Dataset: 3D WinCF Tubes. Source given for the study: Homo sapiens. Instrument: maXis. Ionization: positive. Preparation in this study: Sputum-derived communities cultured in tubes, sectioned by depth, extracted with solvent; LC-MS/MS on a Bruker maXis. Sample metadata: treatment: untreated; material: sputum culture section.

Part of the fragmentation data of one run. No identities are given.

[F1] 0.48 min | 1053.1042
```text
132.1020  10
172.0534  3
175.1150  3
220.0429  5
241.9954  6
716.9477  2
823.3883  4
922.0089  100
923.0041  27
924.0140  5
```

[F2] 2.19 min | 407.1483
```text
109.1029  11
133.0947  13
158.0738  14
161.1351  11
187.0683  10
199.0737  12
214.0621  13
215.0685  100
215.1015  10
216.9599  12
237.0547  10
239.0513  11
241.0841  13
246.9248  11
289.0364  10
302.9894  14
314.9951  12
330.9629  10
```

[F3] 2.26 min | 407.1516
```text
105.0630  14
136.0626  12
168.8845  13
180.9608  10
187.1471  13
188.0674  21
189.1047  10
205.1040  9
213.0686  11
214.0717  42
215.0687  100
246.0509  12
254.9639  16
272.0544  10
274.9836  15
285.2570  9
309.0609  11
369.2403  11
```

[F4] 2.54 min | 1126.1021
```text
45.9423  13
146.0574  9
188.0690  63
189.0780  10
199.0065  12
205.0948  100
206.1028  26
227.0841  17
249.0572  9
269.0627  10
491.1328  9
725.0029  8
762.4929  10
784.0227  10
827.0439  10
922.0018  25
991.6053  11
1017.8102  13
```

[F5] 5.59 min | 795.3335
```text
123.0674  16
132.9893  16
135.0027  16
173.0928  19
184.0723  17
203.0594  16
206.8901  17
228.1690  15
328.1374  16
351.6697  14
375.2156  16
397.2311  16
409.1616  100
410.1604  21
462.8681  29
614.1122  17
624.3417  14
694.8566  16
```

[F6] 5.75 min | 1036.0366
```text
115.0373  30
236.0521  8
238.0506  8
258.1066  9
299.0614  12
341.1334  9
393.2635  10
562.8831  9
570.0081  13
738.2407  11
757.6977  10
801.0012  9
807.3712  9
862.7915  10
925.0083  11
943.9905  100
944.9929  17
982.1199  9
```

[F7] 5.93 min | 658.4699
```text
119.0845  23
129.0982  12
186.1208  15
231.0820  15
234.1380  14
237.1284  14
242.2846  25
243.8981  14
244.1435  13
244.2602  100
245.2645  20
269.1704  12
295.9139  11
459.1935  11
461.2021  11
509.0201  14
579.1806  13
649.4191  12
```

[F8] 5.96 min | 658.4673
```text
129.0530  13
135.0813  13
157.8815  12
165.1085  16
193.1198  12
244.2649  100
245.2654  33
283.1426  15
311.0318  14
348.8871  14
420.9178  12
443.1493  12
463.9382  14
476.9286  12
478.1883  12
480.8044  16
549.2473  12
574.8210  14
```

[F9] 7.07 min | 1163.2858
```text
102.0530  3
135.0027  4
145.0477  4
167.1145  3
171.8867  3
227.1193  4
237.0609  3
242.2830  100
243.2859  23
283.3165  3
576.2705  3
613.2457  3
775.8341  3
870.4864  4
922.0125  20
923.0192  5
924.0343  4
1034.3208  3
```

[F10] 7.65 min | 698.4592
```text
91.0487  10
155.1039  12
184.0730  100
185.0773  39
222.0892  13
282.1513  11
299.2849  11
313.2479  10
317.1724  14
369.9285  21
371.1109  10
373.1087  11
446.9486  10
538.3354  11
550.3505  14
641.3391  11
665.4517  10
695.5200  10
```

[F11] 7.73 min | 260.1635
```text
109.0676  9
133.0535  10
146.0572  31
147.0643  26
149.1316  10
160.0745  13
169.0964  14
175.0620  100
176.0726  9
176.1082  9
188.0710  10
189.0775  8
260.1648  49
```

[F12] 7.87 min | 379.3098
```text
132.9824  7
154.0608  7
161.1478  10
172.0848  8
176.0581  7
182.0827  22
184.0734  7
187.1445  8
195.0885  13
206.0932  7
209.1120  7
243.1721  8
262.8934  6
266.8662  7
321.2032  7
322.2300  7
377.3210  6
379.3102  100
```

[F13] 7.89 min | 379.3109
```text
87.0403  13
111.0362  11
112.9675  11
135.1298  10
143.0841  10
168.0873  10
182.0840  41
194.1044  11
195.0944  10
209.1081  8
229.0948  9
237.1375  8
253.1011  11
263.9226  10
307.2048  9
318.2744  10
377.3095  8
379.3124  100
```

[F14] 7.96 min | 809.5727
```text
117.0647  11
136.1229  10
146.9863  12
147.1428  10
175.1545  10
184.0725  100
185.0761  11
198.9784  9
251.1409  10
266.2657  11
387.0868  10
433.1875  10
466.2314  11
551.4913  15
579.5150  9
633.4543  11
726.4751  9
749.5065  16
```

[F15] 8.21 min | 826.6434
```text
108.9971  9
133.9770  11
156.8367  13
184.0747  100
198.0656  10
219.0440  9
267.1295  9
304.9722  12
357.1262  11
436.2011  11
479.3933  9
578.5282  9
642.5770  21
690.6429  9
694.4800  9
756.5633  12
762.4969  13
766.5666  15
```

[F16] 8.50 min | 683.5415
```text
115.9428  15
118.0931  18
139.0611  11
146.9815  13
184.1302  12
239.1562  13
243.1972  12
305.2466  13
333.6740  11
353.2686  100
354.2707  13
355.2739  11
495.2964  12
587.4724  13
615.4538  11
679.4133  30
680.4257  50
681.4229  29
```

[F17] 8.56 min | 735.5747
```text
164.0095  3
184.0733  96
185.0757  11
186.0771  5
350.8694  2
379.2830  100
380.2849  33
380.3338  2
381.2847  4
591.5352  2
735.5641  3
```

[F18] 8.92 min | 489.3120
```text
121.0667  6
132.0991  6
143.0936  7
177.1148  6
183.0527  6
195.1333  6
200.0652  6
215.1368  6
251.0434  10
257.2355  8
297.2833  6
307.1120  8
346.2781  8
363.1759  18
422.7755  6
455.3348  7
463.0652  6
489.3103  100
```

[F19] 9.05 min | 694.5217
```text
108.0858  16
117.0886  23
146.1127  15
159.1329  14
175.1304  24
204.1516  15
231.1575  16
233.1778  25
239.2421  15
254.9959  18
270.7054  18
406.3358  17
415.2680  14
454.2910  15
459.1466  15
551.5007  100
552.5155  52
576.4999  14
```

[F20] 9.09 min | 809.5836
```text
146.9836  51
147.0513  9
177.0904  9
184.0725  100
185.0761  14
582.2801  9
603.5358  16
604.5536  15
625.5120  45
626.5194  23
627.5262  10
629.4690  16
630.4883  10
749.5095  59
750.5112  26
751.5160  10
753.4672  14
809.5859  61
```

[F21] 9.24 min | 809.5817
```text
131.0706  13
146.9792  53
184.0719  100
184.0999  13
185.0795  16
191.1057  12
204.0929  14
272.2677  12
524.2916  12
625.5150  44
626.5110  26
627.4731  16
628.4614  15
749.5095  38
750.5027  20
753.4618  14
753.5001  17
809.5886  38
```

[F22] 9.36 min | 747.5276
```text
117.0906  19
184.0730  100
186.0782  24
195.0016  15
228.9595  15
282.1433  17
313.2690  23
362.2343  18
410.0749  18
429.3692  15
433.4816  16
603.5348  100
604.5312  45
605.4797  43
605.5378  33
606.5596  22
633.5198  17
745.6227  19
```

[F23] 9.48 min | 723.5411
```text
111.1200  15
115.0726  11
117.0906  17
156.1057  11
175.1335  15
200.1271  11
242.2834  11
266.2530  15
291.2138  18
389.2647  12
495.9776  11
505.3849  12
577.5187  33
578.5229  100
579.1136  15
579.5248  56
580.5261  23
720.6703  11
```

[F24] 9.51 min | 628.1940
```text
167.0546  27
219.0761  16
223.0641  40
224.0630  19
225.0443  34
226.0417  14
281.0481  20
285.0082  45
298.0856  22
299.0610  37
303.0205  14
341.0233  18
355.0714  100
356.0674  44
357.0675  38
359.0269  28
360.0248  17
374.0727  21
```

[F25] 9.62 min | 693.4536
```text
109.1030  7
155.0088  7
157.1206  6
239.2729  7
329.2424  7
330.2512  8
379.3047  6
416.2287  7
505.3504  13
510.1869  6
522.1820  6
551.5002  19
690.3372  8
690.5121  7
690.7726  7
691.5100  100
691.6106  11
693.4542  88
```

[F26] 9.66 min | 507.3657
```text
89.0586  9
107.0879  12
111.1159  8
132.1026  21
173.0982  9
173.1217  9
174.1494  13
195.0971  18
196.0953  10
308.2999  10
313.2728  23
314.2762  14
315.2813  15
367.3943  9
377.1768  10
463.3434  10
469.3704  10
507.3653  100
```

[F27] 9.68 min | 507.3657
```text
86.0951  12
110.1038  11
132.0998  15
185.1022  10
195.0054  12
195.1032  25
247.2091  11
254.2347  13
254.2819  10
257.2374  12
303.1000  12
313.2790  10
318.2102  11
335.2438  11
427.3405  10
469.2191  13
484.0566  11
507.3636  100
```

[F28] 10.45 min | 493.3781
```text
84.0891  10
117.1443  9
144.0939  10
253.0424  22
254.0423  13
309.1024  27
310.1062  10
327.1141  10
365.1638  34
405.3261  100
406.3290  23
409.1356  10
421.2300  11
433.3218  68
434.3245  31
451.3323  35
452.3310  12
493.3794  23
```

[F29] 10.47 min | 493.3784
```text
148.1187  10
164.9705  10
181.0839  16
253.0439  25
254.9895  10
309.1059  23
323.1621  9
365.1668  9
367.1693  9
395.1737  11
405.3272  100
406.3279  32
433.3241  47
434.3269  16
435.3311  11
451.3320  47
452.3340  19
493.3758  20
```

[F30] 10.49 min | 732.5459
```text
87.0459  13
88.0447  13
109.1050  20
115.0784  13
129.0552  14
184.0732  100
185.0864  13
203.1445  13
239.2359  21
337.2719  13
339.2927  12
353.2149  12
589.5139  24
591.5343  41
592.5431  13
620.5679  15
693.6207  12
730.6338  13
```

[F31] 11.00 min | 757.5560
```text
115.0731  23
145.0860  24
157.1210  67
175.1340  23
184.0737  100
215.1697  23
224.1631  14
229.1520  16
233.0260  14
233.1764  22
234.1818  13
293.2322  13
308.2474  13
313.7371  14
389.2823  28
520.3301  12
617.5482  13
755.5345  25
```

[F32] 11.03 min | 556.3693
```text
88.0447  92
124.0840  72
135.0005  74
137.0989  75
143.1174  71
177.1175  78
181.0867  76
259.2397  66
263.2224  85
278.1343  84
282.3138  62
288.2734  60
319.2789  73
321.8593  62
370.3684  67
416.3595  100
509.4060  69
521.4782  61
```

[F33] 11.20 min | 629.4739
```text
131.0340  14
135.1111  16
157.0605  14
205.1038  13
234.1436  14
242.2798  13
247.1995  13
260.1669  18
285.2835  14
299.0814  14
309.1916  15
313.2684  14
334.2834  15
375.2498  15
391.1645  15
490.3393  16
627.4619  17
629.4752  100
```

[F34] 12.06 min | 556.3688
```text
89.0648  21
97.1021  14
141.0559  17
176.0608  16
183.0016  15
242.2834  16
252.2633  37
252.2835  16
254.2536  16
264.2680  100
273.2527  16
278.2668  18
282.2776  33
298.2643  15
315.1895  15
327.1994  43
441.3684  15
519.1791  15
```

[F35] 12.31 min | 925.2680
```text
223.0639  27
240.0906  13
297.0877  19
355.0689  100
356.0712  29
357.0709  16
359.0298  46
371.0992  76
372.1008  54
373.1011  23
429.0887  53
430.0898  36
431.0795  21
445.1154  52
446.1165  16
503.1048  14
922.0107  52
923.0148  15
```

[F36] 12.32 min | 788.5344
```text
45.0612  10
117.0862  10
125.0000  12
150.1285  12
153.1073  13
184.0725  100
185.0731  12
203.1258  13
216.9159  10
249.0064  11
261.1685  11
273.1801  10
279.0862  12
484.3804  12
489.3499  19
490.0802  11
664.4944  10
786.6003  29
```

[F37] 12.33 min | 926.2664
```text
117.0914  23
223.0591  31
260.1649  23
299.0543  18
300.0626  20
341.0102  23
355.0708  100
356.0748  18
357.0750  27
371.1053  72
372.1013  22
373.0978  35
429.0875  58
430.0882  34
433.0869  20
445.1204  40
922.0103  42
923.0065  28
```

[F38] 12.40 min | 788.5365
```text
90.9747  10
117.0906  11
125.0713  10
184.0730  100
184.1165  14
214.9327  9
233.1759  11
239.2420  9
265.1706  10
311.3052  14
397.2787  13
399.2265  10
475.2671  12
479.3712  10
505.1300  10
567.0359  12
663.5062  12
786.6335  21
```

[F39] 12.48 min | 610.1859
```text
149.0441  19
221.0837  21
239.0927  61
240.1037  17
241.1001  21
281.0513  49
285.0121  38
286.0089  18
287.0080  30
299.0625  45
300.0633  20
310.3096  28
345.9778  17
355.0702  100
356.0696  33
357.0650  17
415.0509  18
573.4880  23
```

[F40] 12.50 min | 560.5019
```text
88.0448  5
106.9481  5
127.0780  5
151.1095  5
173.0251  6
190.9108  4
191.1416  5
216.1295  5
270.1402  5
308.0733  6
320.0788  5
356.0753  4
436.0063  5
437.8678  6
518.7857  7
519.2521  5
552.9531  7
560.5049  100
```

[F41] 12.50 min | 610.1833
```text
147.0669  22
149.0471  13
167.0553  17
221.0862  23
222.0868  16
239.0966  27
240.0972  20
285.0130  31
286.0107  18
299.0617  38
300.0652  13
355.0711  100
356.0707  32
357.0657  25
373.0768  13
400.9826  17
415.0382  26
418.9969  23
```
